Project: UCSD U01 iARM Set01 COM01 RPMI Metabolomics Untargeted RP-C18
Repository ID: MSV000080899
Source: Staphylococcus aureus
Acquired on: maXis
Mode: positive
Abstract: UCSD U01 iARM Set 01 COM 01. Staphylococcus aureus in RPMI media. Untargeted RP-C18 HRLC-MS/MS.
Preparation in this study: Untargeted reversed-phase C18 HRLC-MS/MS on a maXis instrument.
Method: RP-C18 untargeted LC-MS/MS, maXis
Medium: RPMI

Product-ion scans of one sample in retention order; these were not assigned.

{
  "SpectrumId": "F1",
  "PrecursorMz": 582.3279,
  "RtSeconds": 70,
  "peaks": [[70.072, 2], [84.088, 9], [129.072, 5], [129.108, 100], [130.111, 8], [212.108, 4], [215.144, 50], [216.147, 6], [240.104, 6], [240.139, 19], [241.143, 3], [343.238, 8], [351.171, 10], [368.197, 8], [465.249, 8], [564.320, 2], [565.305, 2], [582.328, 59]]
}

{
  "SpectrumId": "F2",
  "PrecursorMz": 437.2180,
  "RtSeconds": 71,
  "peaks": [[70.073, 3], [86.103, 12], [95.067, 2], [102.061, 3], [110.077, 48], [111.080, 4], [136.082, 3], [156.082, 100], [157.085, 7], [169.067, 2], [169.139, 2], [188.076, 5], [189.078, 4], [203.107, 5], [269.164, 3], [391.212, 4], [419.205, 3], [437.219, 32]]
}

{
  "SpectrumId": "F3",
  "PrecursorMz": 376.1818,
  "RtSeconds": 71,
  "peaks": [[70.073, 34], [84.051, 58], [86.103, 70], [102.061, 71], [116.076, 42], [129.107, 30], [132.108, 50], [136.081, 85], [147.117, 22], [181.066, 58], [197.134, 32], [199.076, 55], [201.128, 61], [217.086, 75], [233.133, 100], [235.159, 36], [247.133, 22], [279.139, 22]]
}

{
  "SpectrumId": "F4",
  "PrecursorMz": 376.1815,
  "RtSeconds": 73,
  "peaks": [[70.072, 54], [84.051, 61], [86.103, 89], [102.060, 90], [116.076, 41], [129.108, 34], [130.092, 25], [132.107, 59], [136.082, 100], [147.119, 35], [181.066, 71], [197.134, 25], [199.076, 58], [201.129, 66], [217.086, 75], [233.134, 100], [234.130, 27], [235.159, 46]]
}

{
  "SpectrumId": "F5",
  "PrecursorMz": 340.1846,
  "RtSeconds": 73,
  "peaks": [[70.073, 36], [84.052, 19], [86.103, 11], [110.077, 100], [129.108, 14], [130.055, 20], [147.083, 14], [155.098, 60], [221.105, 16], [227.109, 12], [244.135, 17], [244.171, 17], [249.103, 21], [258.162, 13], [266.129, 35], [288.114, 25], [305.140, 23], [323.152, 34]]
}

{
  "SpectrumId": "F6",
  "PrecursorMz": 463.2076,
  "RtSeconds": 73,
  "peaks": [[84.051, 17], [86.103, 51], [102.061, 35], [129.107, 12], [130.055, 14], [182.048, 11], [188.074, 23], [197.131, 12], [199.076, 21], [201.128, 16], [215.143, 10], [217.087, 100], [218.090, 9], [219.138, 32], [245.081, 88], [246.085, 16], [375.241, 14], [447.230, 10]]
}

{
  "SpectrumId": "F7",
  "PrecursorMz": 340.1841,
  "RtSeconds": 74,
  "peaks": [[70.073, 32], [84.051, 27], [86.103, 22], [110.077, 100], [129.108, 17], [130.055, 37], [147.082, 37], [155.097, 70], [176.087, 13], [227.109, 18], [244.133, 12], [244.171, 18], [249.103, 28], [266.128, 54], [286.160, 13], [288.114, 34], [305.140, 41], [323.150, 59]]
}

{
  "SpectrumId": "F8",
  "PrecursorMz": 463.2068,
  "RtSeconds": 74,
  "peaks": [[84.050, 14], [86.103, 43], [102.061, 33], [127.093, 11], [130.057, 14], [182.049, 11], [188.075, 18], [197.134, 12], [201.127, 17], [215.144, 11], [217.087, 100], [219.140, 28], [245.081, 77], [338.169, 14], [350.209, 11], [375.240, 20], [421.209, 15], [447.226, 20]]
}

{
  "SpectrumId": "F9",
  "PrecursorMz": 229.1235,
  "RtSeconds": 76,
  "peaks": [[70.073, 24], [72.088, 14], [84.051, 25], [84.087, 4], [85.047, 16], [86.103, 17], [96.086, 11], [113.040, 11], [113.113, 47], [114.114, 5], [116.077, 13], [125.077, 4], [138.098, 8], [141.108, 100], [142.108, 8], [169.103, 8], [181.102, 5], [211.113, 12]]
}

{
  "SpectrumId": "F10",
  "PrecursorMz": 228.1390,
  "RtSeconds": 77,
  "peaks": [[69.077, 4], [70.073, 11], [72.087, 6], [84.051, 13], [84.088, 4], [85.046, 23], [86.103, 8], [96.086, 8], [113.040, 8], [113.113, 55], [116.077, 5], [124.079, 3], [141.108, 100], [142.111, 6], [169.102, 10], [181.103, 6], [183.117, 4], [211.113, 17]]
}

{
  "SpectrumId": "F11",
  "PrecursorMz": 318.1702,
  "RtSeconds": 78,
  "peaks": [[84.051, 31], [84.086, 15], [86.103, 62], [102.061, 25], [110.077, 20], [128.114, 15], [129.107, 21], [130.071, 29], [130.090, 12], [132.087, 41], [132.107, 29], [136.080, 21], [141.071, 32], [143.123, 49], [144.087, 38], [159.096, 100], [170.066, 26], [173.133, 43]]
}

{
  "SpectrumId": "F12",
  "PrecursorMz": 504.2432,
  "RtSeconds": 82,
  "peaks": [[86.103, 11], [110.077, 48], [130.055, 9], [133.066, 25], [147.082, 46], [157.139, 17], [187.114, 10], [201.128, 10], [203.108, 15], [215.143, 16], [227.117, 23], [233.133, 18], [243.140, 10], [244.099, 16], [244.134, 100], [245.138, 11], [261.131, 9], [391.212, 11]]
}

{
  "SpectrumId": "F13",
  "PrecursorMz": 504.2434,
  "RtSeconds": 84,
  "peaks": [[70.072, 9], [86.102, 13], [110.077, 35], [129.071, 9], [130.056, 9], [133.065, 28], [136.082, 12], [147.082, 38], [187.112, 15], [203.107, 20], [215.145, 17], [227.117, 25], [233.133, 24], [243.139, 17], [244.101, 15], [244.134, 100], [245.138, 13], [391.216, 14]]
}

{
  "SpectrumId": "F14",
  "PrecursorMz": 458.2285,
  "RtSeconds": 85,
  "peaks": [[70.071, 25], [84.087, 5], [86.103, 12], [110.078, 6], [129.107, 13], [133.067, 16], [141.109, 9], [156.108, 8], [183.118, 16], [201.127, 40], [211.111, 10], [213.092, 16], [215.146, 15], [217.120, 16], [228.138, 6], [229.123, 11], [230.119, 100], [231.121, 10]]
}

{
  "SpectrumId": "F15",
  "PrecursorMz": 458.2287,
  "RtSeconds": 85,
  "peaks": [[70.072, 14], [86.103, 15], [129.109, 7], [133.065, 9], [141.109, 8], [156.107, 10], [197.135, 6], [201.129, 41], [202.131, 7], [211.113, 7], [213.091, 29], [215.144, 14], [217.124, 18], [229.122, 10], [229.160, 8], [230.118, 100], [231.121, 13], [440.138, 7]]
}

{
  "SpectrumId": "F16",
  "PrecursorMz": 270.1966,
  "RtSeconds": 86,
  "peaks": [[84.051, 5], [86.103, 6], [98.066, 21], [110.064, 7], [110.077, 12], [113.114, 11], [129.108, 5], [138.133, 12], [141.107, 14], [155.088, 12], [166.129, 23], [183.154, 72], [211.149, 100], [212.149, 13], [253.167, 13]]
}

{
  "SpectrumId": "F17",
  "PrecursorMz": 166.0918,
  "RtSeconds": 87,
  "peaks": [[77.046, 5], [79.060, 6], [91.059, 9], [93.078, 7], [95.057, 6], [103.060, 77], [104.065, 3], [105.050, 15], [107.056, 3], [120.060, 3], [120.086, 100], [121.091, 4]]
}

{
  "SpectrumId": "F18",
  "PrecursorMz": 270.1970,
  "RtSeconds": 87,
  "peaks": [[84.089, 6], [86.105, 7], [98.066, 26], [110.077, 10], [113.114, 8], [120.084, 6], [138.134, 9], [141.107, 12], [166.127, 6], [169.079, 7], [183.155, 89], [184.155, 5], [211.149, 100], [212.153, 5], [270.198, 16]]
}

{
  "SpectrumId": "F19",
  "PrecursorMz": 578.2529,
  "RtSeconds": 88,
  "peaks": [[84.087, 7], [129.073, 5], [129.108, 100], [171.082, 5], [182.050, 21], [183.154, 30], [211.149, 12], [215.144, 51], [240.103, 5], [240.139, 22], [246.047, 5], [263.075, 13], [316.192, 21], [317.194, 4], [343.239, 9], [351.170, 10], [368.196, 8], [465.250, 8]]
}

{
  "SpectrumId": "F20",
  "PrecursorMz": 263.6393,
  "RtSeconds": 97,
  "peaks": [[70.072, 22], [84.051, 24], [84.088, 6], [86.103, 23], [96.052, 7], [110.077, 100], [111.079, 5], [129.108, 7], [130.056, 5], [130.092, 6], [142.054, 11], [143.124, 7], [147.119, 12], [157.141, 8], [166.068, 5], [227.118, 18], [244.168, 7], [251.155, 4]]
}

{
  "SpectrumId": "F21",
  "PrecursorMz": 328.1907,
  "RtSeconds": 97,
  "peaks": [[72.088, 14], [74.068, 9], [84.051, 28], [84.087, 6], [86.103, 10], [102.062, 13], [120.072, 27], [129.105, 5], [138.100, 15], [155.122, 9], [183.119, 100], [306.153, 5]]
}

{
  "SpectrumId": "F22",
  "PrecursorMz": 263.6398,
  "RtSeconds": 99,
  "peaks": [[70.072, 21], [84.051, 26], [84.088, 6], [86.103, 25], [96.052, 10], [110.078, 100], [111.079, 6], [129.108, 6], [130.091, 7], [142.055, 8], [147.119, 10], [157.139, 8], [181.112, 6], [209.106, 5], [223.161, 6], [227.118, 14], [234.127, 6], [244.170, 15]]
}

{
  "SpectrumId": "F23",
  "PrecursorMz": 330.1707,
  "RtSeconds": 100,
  "peaks": [[72.087, 22], [74.068, 11], [84.051, 28], [86.103, 21], [102.062, 26], [110.079, 4], [120.071, 26], [129.106, 6], [138.096, 18], [155.124, 14], [157.083, 5], [157.140, 4], [183.117, 100], [184.117, 7], [197.133, 12], [211.112, 6], [215.143, 5], [312.160, 4]]
}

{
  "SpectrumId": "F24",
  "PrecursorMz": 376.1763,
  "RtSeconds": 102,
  "peaks": [[84.051, 62], [86.103, 74], [88.045, 17], [102.061, 71], [132.108, 68], [139.055, 19], [141.108, 21], [155.088, 16], [166.092, 26], [181.066, 100], [183.119, 15], [187.114, 18], [199.077, 71], [201.128, 71], [212.097, 18], [217.087, 53], [227.072, 22], [247.134, 41]]
}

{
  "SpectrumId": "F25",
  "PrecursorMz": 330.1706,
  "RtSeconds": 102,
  "peaks": [[72.088, 22], [74.066, 12], [84.051, 34], [86.102, 16], [102.061, 24], [110.075, 7], [120.071, 32], [138.098, 11], [155.084, 4], [155.123, 15], [173.099, 5], [183.118, 100], [184.121, 6], [187.113, 5], [188.075, 4], [197.137, 5], [211.110, 4], [312.161, 5]]
}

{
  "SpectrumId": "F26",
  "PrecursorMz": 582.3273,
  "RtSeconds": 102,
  "peaks": [[84.088, 8], [129.071, 4], [129.108, 100], [130.111, 8], [183.154, 8], [212.106, 4], [215.144, 51], [216.149, 6], [217.085, 4], [240.102, 6], [240.139, 20], [343.239, 9], [351.170, 12], [352.153, 7], [368.198, 10], [376.173, 4], [465.252, 9], [582.329, 78]]
}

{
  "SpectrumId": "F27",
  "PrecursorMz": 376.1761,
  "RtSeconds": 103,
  "peaks": [[84.051, 65], [86.103, 68], [88.046, 19], [102.061, 64], [132.107, 73], [139.056, 29], [141.108, 17], [154.056, 14], [155.087, 27], [166.091, 23], [181.066, 100], [187.112, 17], [199.077, 74], [201.129, 74], [212.098, 20], [217.087, 55], [227.070, 27], [247.134, 40]]
}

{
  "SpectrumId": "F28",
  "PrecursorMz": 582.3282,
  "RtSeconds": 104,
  "peaks": [[84.087, 8], [129.072, 5], [129.108, 100], [130.111, 7], [132.107, 6], [182.049, 4], [183.153, 7], [215.144, 49], [216.148, 5], [240.103, 5], [240.139, 20], [317.196, 4], [343.239, 7], [351.172, 9], [352.154, 8], [368.197, 8], [465.249, 8], [582.328, 61]]
}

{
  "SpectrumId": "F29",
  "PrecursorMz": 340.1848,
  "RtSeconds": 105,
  "peaks": [[70.072, 17], [86.103, 7], [110.077, 100], [111.076, 7], [130.055, 16], [147.082, 16], [155.098, 40], [186.093, 8], [221.105, 9], [227.108, 15], [244.134, 10], [249.104, 21], [260.117, 10], [266.129, 41], [287.130, 11], [288.113, 17], [305.140, 22], [323.149, 34]]
}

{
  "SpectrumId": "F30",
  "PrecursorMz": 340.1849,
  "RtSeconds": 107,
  "peaks": [[70.072, 25], [86.103, 7], [110.077, 100], [130.055, 13], [147.082, 15], [155.098, 62], [186.092, 10], [227.110, 10], [244.134, 13], [248.120, 9], [249.102, 21], [260.121, 8], [266.128, 34], [288.114, 31], [289.115, 8], [305.140, 24], [323.152, 33], [324.153, 8]]
}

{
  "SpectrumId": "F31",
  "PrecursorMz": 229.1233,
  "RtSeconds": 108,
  "peaks": [[70.073, 6], [72.088, 16], [84.051, 100], [84.088, 5], [85.047, 5], [86.103, 21], [96.087, 9], [113.041, 6], [113.114, 20], [116.077, 8], [118.094, 7], [138.096, 11], [141.107, 47], [155.124, 6], [169.103, 8], [183.119, 17], [211.113, 5]]
}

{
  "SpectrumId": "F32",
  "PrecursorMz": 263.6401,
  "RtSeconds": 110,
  "peaks": [[70.073, 14], [84.051, 19], [86.103, 20], [96.052, 6], [110.077, 100], [111.080, 8], [129.106, 4], [130.055, 6], [138.071, 3], [142.056, 14], [143.123, 4], [147.118, 6], [156.084, 3], [157.141, 7], [166.066, 4], [209.109, 5], [227.119, 15], [244.170, 9]]
}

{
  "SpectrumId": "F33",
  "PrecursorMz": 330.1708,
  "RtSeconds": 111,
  "peaks": [[70.072, 6], [72.089, 18], [84.051, 43], [86.104, 18], [102.061, 23], [110.075, 6], [120.071, 34], [129.107, 12], [132.108, 6], [138.097, 25], [146.068, 8], [155.086, 7], [155.126, 8], [157.139, 6], [173.096, 11], [183.118, 100], [197.136, 13], [211.113, 9]]
}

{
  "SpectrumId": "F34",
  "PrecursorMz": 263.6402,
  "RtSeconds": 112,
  "peaks": [[70.071, 10], [84.051, 18], [84.087, 5], [86.103, 18], [96.051, 9], [110.077, 100], [111.080, 4], [130.055, 9], [142.055, 11], [143.124, 7], [147.118, 6], [157.140, 7], [166.068, 6], [209.112, 4], [223.160, 7], [227.117, 14], [244.170, 6], [255.143, 5]]
}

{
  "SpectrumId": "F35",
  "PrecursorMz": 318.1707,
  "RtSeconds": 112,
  "peaks": [[84.051, 63], [84.087, 8], [86.103, 76], [96.051, 9], [102.061, 34], [110.077, 6], [113.077, 18], [132.107, 79], [133.112, 7], [136.080, 5], [141.071, 45], [143.124, 100], [144.127, 8], [159.084, 9], [169.066, 17], [171.120, 6], [173.135, 5], [189.129, 36]]
}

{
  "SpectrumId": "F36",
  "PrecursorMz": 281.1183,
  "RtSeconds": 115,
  "peaks": [[88.044, 11], [91.062, 5], [103.060, 14], [107.055, 8], [120.087, 100], [121.091, 11], [130.070, 11], [131.056, 5], [146.066, 6], [166.093, 15], [172.082, 11], [175.090, 18], [182.069, 7], [200.074, 12]]
}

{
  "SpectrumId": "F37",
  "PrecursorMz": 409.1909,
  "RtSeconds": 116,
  "peaks": [[70.073, 2], [116.076, 3], [132.086, 2], [144.086, 6], [146.066, 21], [159.098, 5], [170.066, 2], [188.076, 100], [189.079, 12], [205.102, 19], [213.128, 10]]
}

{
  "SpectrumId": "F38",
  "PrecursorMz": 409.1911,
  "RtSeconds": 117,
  "peaks": [[116.076, 3], [132.087, 2], [144.086, 5], [146.066, 20], [147.073, 3], [159.097, 6], [170.064, 2], [188.076, 100], [189.079, 11], [205.102, 21], [206.104, 2], [213.129, 10]]
}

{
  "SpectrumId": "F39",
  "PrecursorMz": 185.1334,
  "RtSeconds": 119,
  "peaks": [[91.060, 18], [97.975, 13], [113.971, 7], [115.060, 59], [116.067, 7], [117.064, 19], [118.072, 100], [141.061, 4], [142.071, 32], [143.078, 88], [144.086, 34], [146.066, 41], [155.066, 6], [170.066, 17]]
}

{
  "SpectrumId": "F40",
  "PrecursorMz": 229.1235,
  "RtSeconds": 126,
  "peaks": [[72.088, 25], [84.051, 100], [85.051, 4], [86.105, 5], [96.087, 3], [113.040, 4], [113.114, 13], [116.077, 3], [118.092, 11], [138.097, 9], [141.108, 29], [142.114, 3], [155.124, 4], [183.118, 16], [211.115, 4]]
}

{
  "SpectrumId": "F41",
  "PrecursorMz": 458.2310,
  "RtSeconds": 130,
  "peaks": [[70.074, 8], [72.088, 14], [84.052, 14], [86.102, 10], [118.093, 33], [141.107, 12], [169.101, 9], [183.118, 100], [184.122, 15], [201.130, 24], [211.113, 33], [213.094, 10], [215.145, 9], [217.121, 12], [229.123, 79], [229.158, 10], [230.120, 57], [440.132, 9]]
}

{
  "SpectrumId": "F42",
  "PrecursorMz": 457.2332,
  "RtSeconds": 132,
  "peaks": [[72.088, 8], [84.051, 9], [110.078, 9], [118.092, 26], [129.108, 7], [183.118, 100], [184.120, 10], [201.129, 16], [211.113, 37], [212.111, 9], [213.091, 11], [229.124, 74], [230.120, 39], [244.135, 15], [266.130, 10], [323.149, 11], [436.236, 15], [440.133, 9]]
}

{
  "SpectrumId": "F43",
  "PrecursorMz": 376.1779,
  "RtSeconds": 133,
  "peaks": [[84.051, 25], [86.103, 26], [88.047, 10], [102.061, 41], [130.092, 11], [132.107, 31], [133.067, 11], [136.045, 9], [136.082, 17], [154.055, 19], [157.066, 18], [172.067, 26], [181.066, 46], [197.133, 25], [199.077, 17], [217.087, 100], [233.134, 14], [243.138, 20]]
}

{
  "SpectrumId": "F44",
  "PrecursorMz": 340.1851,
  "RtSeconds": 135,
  "peaks": [[70.073, 24], [110.078, 100], [111.080, 6], [130.056, 18], [147.082, 18], [155.098, 49], [186.092, 9], [221.108, 8], [227.109, 11], [244.135, 8], [248.118, 8], [249.104, 22], [260.119, 9], [266.130, 40], [287.130, 6], [288.113, 23], [305.141, 27], [323.151, 40]]
}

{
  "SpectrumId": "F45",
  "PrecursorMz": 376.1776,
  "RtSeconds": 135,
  "peaks": [[84.052, 24], [86.103, 24], [102.061, 52], [132.108, 25], [136.045, 12], [136.080, 17], [154.056, 12], [157.067, 22], [172.066, 21], [181.067, 41], [182.052, 10], [197.135, 21], [199.077, 24], [217.087, 100], [233.136, 14], [243.138, 15], [245.081, 15], [312.198, 10]]
}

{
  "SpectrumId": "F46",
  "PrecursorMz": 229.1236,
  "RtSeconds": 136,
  "peaks": [[72.088, 34], [84.051, 100], [85.049, 4], [113.040, 3], [113.113, 7], [118.092, 11], [138.097, 12], [141.107, 13], [155.124, 5], [169.103, 2], [183.118, 25]]
}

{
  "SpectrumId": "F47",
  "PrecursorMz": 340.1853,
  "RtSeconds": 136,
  "peaks": [[70.073, 32], [84.051, 10], [86.103, 8], [110.077, 100], [130.055, 18], [147.082, 21], [155.099, 49], [186.093, 9], [227.108, 13], [244.134, 14], [248.119, 10], [249.103, 30], [260.117, 9], [266.130, 59], [287.130, 12], [288.114, 28], [305.141, 37], [323.151, 40]]
}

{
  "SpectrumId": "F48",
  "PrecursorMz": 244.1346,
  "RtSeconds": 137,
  "peaks": [[70.073, 41], [72.090, 16], [84.051, 100], [84.086, 11], [86.102, 28], [110.079, 6], [118.090, 16], [120.087, 11], [129.109, 8], [130.055, 16], [130.093, 6], [147.082, 10], [158.068, 9], [169.144, 8], [175.122, 5], [183.119, 58], [197.134, 24], [198.140, 6]]
}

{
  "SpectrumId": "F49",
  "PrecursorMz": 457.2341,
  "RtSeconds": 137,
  "peaks": [[70.073, 8], [72.088, 7], [84.051, 12], [110.077, 11], [118.092, 28], [147.082, 6], [183.118, 100], [184.122, 14], [201.128, 7], [211.112, 31], [212.112, 7], [229.124, 71], [230.122, 19], [244.136, 14], [266.128, 8], [323.150, 8], [408.240, 7], [436.234, 12]]
}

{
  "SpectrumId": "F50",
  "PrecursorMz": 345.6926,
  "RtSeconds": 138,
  "peaks": [[70.073, 14], [72.088, 17], [84.088, 31], [86.103, 91], [101.077, 13], [110.079, 20], [118.092, 13], [128.113, 20], [129.109, 66], [130.092, 58], [147.119, 63], [173.135, 100], [183.119, 30], [201.129, 26], [209.094, 13], [229.123, 15], [244.135, 12], [262.144, 65]]
}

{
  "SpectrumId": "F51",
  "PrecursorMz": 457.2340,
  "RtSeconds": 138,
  "peaks": [[72.088, 6], [84.051, 8], [110.077, 9], [118.092, 29], [147.082, 5], [155.098, 5], [183.119, 100], [184.122, 12], [211.114, 28], [212.114, 5], [227.110, 7], [229.124, 70], [230.123, 13], [244.135, 11], [266.129, 7], [323.151, 6], [408.239, 6], [436.237, 12]]
}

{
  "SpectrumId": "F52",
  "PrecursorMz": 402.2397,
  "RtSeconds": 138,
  "peaks": [[72.089, 33], [84.088, 10], [86.103, 53], [87.062, 11], [129.109, 53], [130.112, 7], [133.067, 100], [134.069, 9], [143.125, 19], [157.103, 24], [171.118, 39], [172.124, 7], [183.119, 15], [201.131, 7], [207.153, 17], [229.121, 8], [232.132, 8], [246.150, 9]]
}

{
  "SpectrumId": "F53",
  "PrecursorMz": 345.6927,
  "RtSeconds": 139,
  "peaks": [[72.088, 23], [84.087, 44], [86.103, 86], [101.077, 15], [110.078, 14], [128.113, 20], [129.108, 81], [130.057, 12], [130.092, 61], [147.119, 53], [155.124, 15], [173.134, 100], [183.119, 21], [185.061, 15], [201.128, 16], [226.126, 13], [227.106, 12], [262.145, 63]]
}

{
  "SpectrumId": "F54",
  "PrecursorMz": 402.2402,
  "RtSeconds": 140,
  "peaks": [[70.074, 9], [72.088, 18], [84.050, 7], [86.104, 45], [87.063, 9], [129.109, 47], [133.066, 100], [134.069, 9], [143.125, 19], [157.102, 18], [159.121, 7], [171.118, 52], [183.118, 14], [207.152, 16], [215.109, 11], [229.124, 10], [232.134, 17], [270.188, 7]]
}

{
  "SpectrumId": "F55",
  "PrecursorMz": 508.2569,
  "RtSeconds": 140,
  "peaks": [[86.103, 9], [110.077, 100], [111.079, 7], [156.083, 8], [166.067, 5], [207.155, 11], [209.108, 9], [227.119, 53], [228.122, 6], [235.151, 4], [254.155, 4], [296.126, 5], [391.214, 33], [392.216, 8], [419.208, 18], [420.211, 6], [437.223, 5], [508.256, 50]]
}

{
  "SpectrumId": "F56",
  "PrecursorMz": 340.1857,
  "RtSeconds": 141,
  "peaks": [[70.073, 23], [86.104, 9], [110.077, 100], [130.056, 18], [147.083, 17], [155.099, 49], [221.109, 8], [227.110, 9], [244.135, 10], [244.171, 8], [248.119, 9], [249.104, 29], [260.120, 8], [266.131, 44], [287.131, 8], [288.115, 29], [305.141, 31], [323.152, 34]]
}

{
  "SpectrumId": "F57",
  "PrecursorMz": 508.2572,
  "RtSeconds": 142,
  "peaks": [[86.103, 10], [110.077, 100], [111.080, 8], [138.072, 5], [156.083, 6], [166.066, 5], [207.155, 14], [209.109, 10], [227.119, 68], [228.122, 7], [235.150, 4], [251.156, 4], [296.128, 6], [391.215, 39], [392.218, 11], [419.209, 21], [420.218, 6], [508.257, 66]]
}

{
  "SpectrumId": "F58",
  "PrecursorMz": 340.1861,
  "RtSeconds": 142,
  "peaks": [[70.073, 25], [86.103, 8], [110.078, 100], [130.056, 16], [147.083, 15], [155.099, 52], [186.093, 9], [221.109, 9], [227.109, 11], [244.136, 10], [248.121, 8], [249.105, 26], [260.121, 8], [266.131, 42], [287.132, 6], [288.116, 24], [305.142, 27], [323.152, 34]]
}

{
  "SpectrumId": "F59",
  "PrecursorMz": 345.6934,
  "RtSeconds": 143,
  "peaks": [[72.088, 11], [84.088, 41], [86.103, 72], [101.078, 11], [128.113, 18], [129.108, 62], [130.093, 52], [142.129, 13], [147.119, 47], [155.124, 15], [173.134, 100], [183.119, 10], [185.062, 18], [201.128, 11], [209.098, 11], [226.125, 11], [244.135, 12], [262.146, 76]]
}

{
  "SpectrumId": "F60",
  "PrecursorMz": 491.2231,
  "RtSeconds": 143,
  "peaks": [[70.073, 7], [101.030, 4], [153.073, 5], [154.056, 6], [164.040, 5], [171.083, 27], [181.067, 5], [182.051, 64], [183.053, 6], [183.155, 8], [199.078, 7], [203.109, 5], [221.065, 4], [229.161, 100], [230.163, 15], [246.049, 9], [263.075, 13], [427.225, 5]]
}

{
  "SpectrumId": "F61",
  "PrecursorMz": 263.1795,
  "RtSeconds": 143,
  "peaks": [[70.073, 69], [71.077, 5], [84.051, 10], [84.088, 30], [86.104, 100], [98.066, 14], [110.078, 9], [126.060, 5], [129.108, 31], [130.093, 41], [147.119, 60], [157.140, 54], [167.089, 8], [171.120, 4], [209.134, 7], [226.162, 11], [244.171, 74], [245.175, 7]]
}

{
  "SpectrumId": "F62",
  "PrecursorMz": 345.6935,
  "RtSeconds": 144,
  "peaks": [[72.089, 14], [84.088, 36], [86.103, 85], [101.077, 12], [128.113, 19], [129.109, 69], [130.093, 56], [142.129, 12], [147.119, 56], [155.124, 11], [173.135, 100], [185.061, 15], [187.151, 10], [201.130, 11], [209.098, 11], [226.125, 14], [244.135, 13], [262.146, 73]]
}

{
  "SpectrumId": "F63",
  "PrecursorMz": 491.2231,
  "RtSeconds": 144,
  "peaks": [[70.072, 8], [101.030, 6], [136.045, 5], [154.056, 7], [164.040, 4], [171.083, 26], [181.067, 5], [182.051, 66], [183.054, 7], [183.155, 9], [199.078, 7], [203.110, 4], [221.065, 5], [229.161, 100], [230.164, 16], [246.049, 8], [263.075, 15], [427.224, 6]]
}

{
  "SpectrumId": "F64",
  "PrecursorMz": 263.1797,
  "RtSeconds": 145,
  "peaks": [[70.073, 67], [71.075, 5], [84.051, 9], [84.088, 30], [86.104, 100], [87.106, 5], [98.067, 11], [110.077, 8], [120.087, 4], [129.108, 29], [130.093, 34], [147.119, 51], [157.140, 45], [167.088, 9], [195.081, 5], [226.161, 13], [244.172, 64], [245.175, 9]]
}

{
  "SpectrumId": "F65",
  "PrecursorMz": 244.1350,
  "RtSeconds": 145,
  "peaks": [[70.073, 100], [84.051, 61], [84.088, 26], [86.103, 50], [110.077, 19], [115.094, 8], [120.086, 28], [129.070, 7], [129.109, 20], [130.057, 46], [130.092, 18], [141.108, 14], [147.083, 28], [147.117, 8], [152.111, 7], [169.140, 11], [197.135, 30], [225.130, 7]]
}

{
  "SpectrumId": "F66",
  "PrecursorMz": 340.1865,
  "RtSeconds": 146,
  "peaks": [[70.073, 21], [86.103, 7], [110.078, 100], [130.057, 16], [147.083, 18], [155.099, 56], [186.094, 7], [221.109, 8], [227.109, 10], [244.135, 11], [248.120, 9], [249.104, 25], [260.121, 8], [266.131, 47], [287.132, 8], [288.116, 30], [305.142, 33], [323.153, 37]]
}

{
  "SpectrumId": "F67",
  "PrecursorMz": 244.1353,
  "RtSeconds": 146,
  "peaks": [[70.073, 100], [84.052, 64], [84.088, 28], [85.093, 6], [86.103, 47], [110.078, 12], [113.115, 9], [120.088, 30], [129.108, 13], [130.056, 40], [130.093, 18], [141.109, 12], [147.082, 32], [152.110, 6], [153.109, 8], [169.140, 7], [197.135, 25], [244.132, 7]]
}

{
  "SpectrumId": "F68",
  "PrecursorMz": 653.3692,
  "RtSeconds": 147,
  "peaks": [[84.088, 7], [129.109, 88], [130.112, 6], [169.140, 22], [197.134, 26], [240.141, 13], [244.136, 10], [286.183, 49], [287.186, 6], [325.228, 6], [351.173, 11], [368.200, 10], [414.278, 9], [465.253, 16], [536.325, 11], [564.322, 24], [565.323, 7], [653.370, 100]]
}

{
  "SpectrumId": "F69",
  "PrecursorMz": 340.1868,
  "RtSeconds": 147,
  "peaks": [[70.073, 21], [86.103, 7], [110.078, 100], [130.057, 16], [147.083, 18], [155.100, 54], [186.094, 8], [221.110, 9], [227.109, 10], [244.136, 11], [248.121, 9], [249.105, 26], [260.121, 7], [266.131, 47], [287.132, 9], [288.116, 29], [305.142, 32], [323.153, 38]]
}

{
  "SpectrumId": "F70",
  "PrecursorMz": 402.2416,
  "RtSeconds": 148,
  "peaks": [[70.072, 4], [72.088, 18], [86.104, 40], [87.062, 6], [110.077, 3], [129.108, 52], [130.112, 4], [133.067, 100], [134.070, 5], [143.125, 18], [157.104, 21], [171.119, 55], [172.123, 5], [215.111, 8], [225.164, 4], [232.136, 14], [270.188, 7], [289.157, 7]]
}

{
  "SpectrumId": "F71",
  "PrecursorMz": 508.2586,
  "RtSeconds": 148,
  "peaks": [[86.104, 10], [110.078, 100], [111.080, 6], [138.072, 3], [156.083, 8], [166.068, 5], [207.156, 6], [209.109, 9], [227.121, 54], [228.123, 8], [251.156, 4], [391.216, 29], [392.219, 9], [419.209, 17], [420.214, 4], [437.220, 5], [490.251, 4], [508.259, 55]]
}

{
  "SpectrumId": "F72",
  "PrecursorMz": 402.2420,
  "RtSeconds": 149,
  "peaks": [[72.089, 24], [86.104, 45], [87.063, 5], [87.106, 3], [110.077, 3], [116.041, 5], [129.109, 53], [130.112, 4], [133.067, 100], [134.071, 6], [143.124, 20], [157.104, 20], [171.119, 53], [172.123, 4], [215.109, 8], [232.136, 15], [270.188, 7], [289.156, 6]]
}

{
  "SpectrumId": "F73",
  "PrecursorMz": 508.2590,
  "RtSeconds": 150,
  "peaks": [[86.104, 9], [110.078, 100], [111.080, 7], [156.084, 8], [166.067, 5], [181.115, 4], [207.156, 6], [209.110, 11], [227.121, 57], [228.122, 8], [251.157, 3], [391.216, 33], [392.219, 9], [419.211, 20], [420.214, 6], [437.223, 6], [490.251, 4], [508.259, 58]]
}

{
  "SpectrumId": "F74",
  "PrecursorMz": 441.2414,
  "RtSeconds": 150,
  "peaks": [[70.073, 24], [86.104, 7], [116.077, 27], [130.057, 12], [147.083, 48], [169.140, 100], [170.143, 14], [173.135, 27], [197.135, 52], [198.137, 8], [201.130, 8], [227.109, 71], [228.113, 10], [229.125, 9], [244.136, 95], [245.122, 5], [326.179, 28], [327.180, 5]]
}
